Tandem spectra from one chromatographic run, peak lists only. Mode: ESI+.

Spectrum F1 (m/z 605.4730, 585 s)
mz_array <- c(155.087, 282.316, 303.245, 307.224, 308.224, 321.241, 323.139, 344.226, 537.394, 539.400, 573.335, 603.292, 603.448, 605.471)
intensity_array <- c(127, 190, 131, 216, 216, 216, 192, 125, 328, 133, 150, 165, 205, 1000)

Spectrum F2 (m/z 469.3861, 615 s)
mz_array <- c(120.089, 133.073, 156.964, 161.108, 167.023, 199.123, 229.912, 275.287, 311.147, 321.159, 343.226, 375.202, 467.532, 469.386)
intensity_array <- c(59, 63, 81, 81, 62, 78, 72, 59, 66, 64, 65, 73, 104, 1000)

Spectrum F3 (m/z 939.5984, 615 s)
mz_array <- c(356.257, 416.175, 471.246, 472.252, 528.303, 582.241, 637.304, 638.317, 668.071, 694.368, 695.388, 732.417, 750.433, 939.595)
intensity_array <- c(59, 72, 93, 80, 68, 189, 87, 174, 60, 62, 82, 103, 94, 1000)

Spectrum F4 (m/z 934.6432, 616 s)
mz_array <- c(415.175, 471.237, 527.301, 581.236, 582.241, 583.354, 637.297, 639.422, 693.358, 731.422, 732.421, 749.428, 750.431, 805.494)
intensity_array <- c(960, 730, 957, 723, 482, 540, 550, 439, 1000, 507, 439, 666, 425, 518)

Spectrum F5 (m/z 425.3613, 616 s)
mz_array <- c(112.044, 121.071, 123.043, 131.034, 162.050, 207.146, 242.250, 331.233, 333.157, 335.290, 367.175, 388.259, 405.384, 425.361)
intensity_array <- c(163, 183, 160, 155, 152, 188, 157, 171, 166, 180, 174, 166, 155, 1000)

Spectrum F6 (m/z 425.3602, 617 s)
mz_array <- c(91.062, 109.109, 111.097, 163.155, 255.119, 257.197, 261.107, 275.244, 309.242, 320.198, 323.118, 377.253, 394.914, 425.357)
intensity_array <- c(125, 125, 109, 113, 116, 120, 118, 116, 115, 116, 138, 113, 113, 1000)

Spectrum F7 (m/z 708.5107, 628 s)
mz_array <- c(106.093, 162.998, 308.145, 495.264, 496.269, 551.330, 552.334, 553.344, 607.391, 607.459, 608.397, 663.455, 664.457, 687.479)
intensity_array <- c(136, 121, 168, 807, 238, 1000, 293, 125, 977, 216, 622, 689, 213, 139)

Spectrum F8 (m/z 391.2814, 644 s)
mz_array <- c(124.097, 134.096, 135.119, 147.121, 149.021, 205.162, 323.296, 333.105, 349.330, 371.188, 389.242, 389.297, 389.342, 391.286)
intensity_array <- c(357, 1000, 282, 264, 480, 251, 238, 247, 335, 229, 379, 313, 295, 260)

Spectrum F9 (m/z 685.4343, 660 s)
mz_array <- c(218.072, 219.141, 226.222, 227.245, 279.158, 281.135, 395.123, 461.326, 494.159, 551.335, 683.389, 683.447, 683.588, 685.433)
intensity_array <- c(124, 87, 115, 85, 88, 107, 96, 87, 98, 99, 145, 115, 88, 1000)

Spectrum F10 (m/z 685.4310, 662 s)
mz_array <- c(142.937, 150.065, 162.029, 170.998, 213.112, 217.039, 255.128, 283.151, 327.134, 385.228, 461.337, 632.406, 682.799, 685.429)
intensity_array <- c(98, 102, 128, 105, 111, 105, 111, 100, 108, 110, 102, 118, 110, 1000)

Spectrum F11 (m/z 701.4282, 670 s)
mz_array <- c(184.073, 204.070, 252.971, 256.063, 331.221, 362.924, 385.146, 399.867, 481.235, 490.436, 497.346, 575.401, 699.502, 701.428)
intensity_array <- c(136, 121, 127, 119, 153, 112, 127, 114, 129, 146, 116, 116, 159, 1000)

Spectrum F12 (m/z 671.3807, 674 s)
mz_array <- c(90.982, 223.099, 250.866, 281.118, 343.300, 371.249, 416.289, 601.223, 606.582, 616.457, 668.514, 669.410, 669.572, 671.379)
intensity_array <- c(139, 139, 182, 157, 139, 139, 157, 141, 159, 173, 141, 155, 212, 1000)

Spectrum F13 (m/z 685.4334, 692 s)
mz_array <- c(95.096, 130.061, 163.001, 166.098, 183.119, 184.979, 289.110, 329.148, 331.059, 361.196, 375.309, 563.420, 683.433, 685.437)
intensity_array <- c(150, 155, 164, 241, 177, 155, 148, 159, 155, 146, 150, 184, 152, 1000)

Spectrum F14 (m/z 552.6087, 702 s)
mz_array <- c(99.052, 107.126, 174.140, 197.170, 226.257, 226.994, 230.150, 254.288, 282.313, 299.196, 327.218, 349.955, 366.733, 550.626)
intensity_array <- c(147, 161, 147, 164, 156, 147, 164, 369, 452, 149, 154, 149, 154, 1000)

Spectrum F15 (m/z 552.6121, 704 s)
mz_array <- c(124.050, 206.069, 233.227, 240.266, 254.291, 268.290, 269.989, 270.234, 282.317, 289.225, 357.256, 493.299, 534.814, 550.628)
intensity_array <- c(132, 110, 110, 116, 191, 110, 110, 118, 530, 116, 124, 116, 128, 1000)

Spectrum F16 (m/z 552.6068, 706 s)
mz_array <- c(116.084, 137.151, 179.067, 192.153, 218.087, 221.003, 223.091, 239.255, 254.283, 282.313, 287.073, 357.245, 464.520, 550.626)
intensity_array <- c(147, 169, 147, 158, 153, 142, 140, 135, 298, 538, 147, 151, 176, 1000)

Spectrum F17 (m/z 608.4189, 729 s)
mz_array <- c(93.120, 141.132, 158.970, 170.099, 282.316, 283.324, 311.089, 325.221, 489.583, 520.576, 571.403, 605.404, 606.668, 608.413)
intensity_array <- c(148, 138, 125, 117, 416, 213, 123, 119, 144, 294, 148, 198, 134, 1000)

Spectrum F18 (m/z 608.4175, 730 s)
mz_array <- c(91.940, 107.970, 259.024, 282.318, 314.181, 415.115, 444.084, 474.934, 520.582, 568.187, 605.430, 605.515, 605.874, 608.421)
intensity_array <- c(98, 93, 109, 106, 90, 90, 91, 93, 149, 95, 94, 137, 93, 1000)

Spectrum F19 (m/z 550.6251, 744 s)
mz_array <- c(82.952, 95.104, 148.983, 155.113, 177.013, 184.891, 254.280, 282.317, 297.120, 321.157, 415.271, 511.402, 533.336, 550.620)
intensity_array <- c(132, 143, 140, 138, 149, 166, 174, 281, 134, 149, 134, 151, 136, 1000)

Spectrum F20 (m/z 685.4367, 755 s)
mz_array <- c(171.134, 193.008, 287.049, 309.131, 329.708, 339.138, 342.018, 381.369, 425.209, 430.092, 473.053, 484.833, 683.684, 685.438)
intensity_array <- c(147, 142, 144, 169, 226, 147, 187, 177, 144, 229, 149, 142, 152, 1000)

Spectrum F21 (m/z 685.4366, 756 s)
mz_array <- c(167.812, 193.116, 214.990, 223.094, 228.924, 245.295, 345.867, 371.144, 415.145, 435.021, 439.210, 475.005, 683.607, 685.433)
intensity_array <- c(167, 181, 249, 167, 167, 209, 186, 175, 178, 195, 167, 203, 203, 1000)

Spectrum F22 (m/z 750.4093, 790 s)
mz_array <- c(90.984, 216.921, 237.120, 270.293, 392.315, 412.863, 607.555, 709.380, 709.502, 710.382, 711.382, 712.377, 713.380, 746.870)
intensity_array <- c(74, 117, 86, 75, 77, 78, 76, 1000, 95, 463, 541, 178, 84, 87)

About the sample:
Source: Mus musculus
Mass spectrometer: maXis
Study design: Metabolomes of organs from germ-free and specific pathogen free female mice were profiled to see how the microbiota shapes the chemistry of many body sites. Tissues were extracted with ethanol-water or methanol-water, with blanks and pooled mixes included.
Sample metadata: genotype: germ free; health: healthy; method: extraction ethanol-water (9:1); C18 positive ESI; sex: female; extract: ethanol-water (9:1)
Dataset: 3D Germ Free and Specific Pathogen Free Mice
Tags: mouse
